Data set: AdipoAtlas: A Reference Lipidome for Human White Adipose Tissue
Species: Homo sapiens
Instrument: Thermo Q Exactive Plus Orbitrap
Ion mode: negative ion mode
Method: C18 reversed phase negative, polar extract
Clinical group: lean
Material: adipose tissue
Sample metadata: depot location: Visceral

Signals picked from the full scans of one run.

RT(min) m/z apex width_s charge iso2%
14.97 483.460 8.5e4 10 - -
14.97 617.351 4.4e4 11 1 -
14.97 627.380 4.1e4 14 - -
14.98 596.451 2.4e5 14 1 -
15.01 749.517 8.6e4 16 1 -
15.02 554.459 3.7e5 11 1 8
15.02 598.427 6.7e4 11 - -
15.02 132.118 4.0e4 11 - -
15.03 545.453 7.9e5 15 1 -
15.03 798.529 9.2e4 15 - -
15.03 482.457 2.3e5 12 - -
15.03 553.463 1.0e5 10 - -
15.03 643.444 7.8e4 14 - -
15.04 134.866 7.6e5 7 - -
15.04 520.441 1.6e5 13 - -
15.07 642.441 1.7e5 14 - -
15.08 799.532 4.8e4 17 - -
15.09 216.937 4.6e4 5 - -
15.10 638.523 1.1e5 11 1 -
15.13 637.520 2.0e5 11 - -
15.14 874.560 1.3e5 13 - -
15.14 572.489 9.1e4 20 1 -
15.15 857.519 7.1e4 9 1 -
15.16 673.497 4.4e4 12 1 -
15.16 771.518 2.9e5 13 1 14
15.16 839.506 4.6e4 10 1 -
15.17 875.564 6.9e4 15 - -
15.20 100.904 1.9e5 364 - -
15.20 883.534 1.1e5 9 - -
15.20 578.336 4.2e4 9 - -
15.22 100.905 2.5e5 381 - -
15.22 102.902 1.2e5 265 - -
15.22 505.371 1.0e5 10 - -
15.22 435.348 9.3e4 9 1 -
15.22 295.954 5.0e4 26 - -
15.22 884.538 4.9e4 10 - -
15.23 420.356 2.2e5 10 1 -
15.23 577.333 1.1e5 11 - -
15.24 146.966 8.1e4 31 - -
15.25 136.863 9.4e5 106 - -
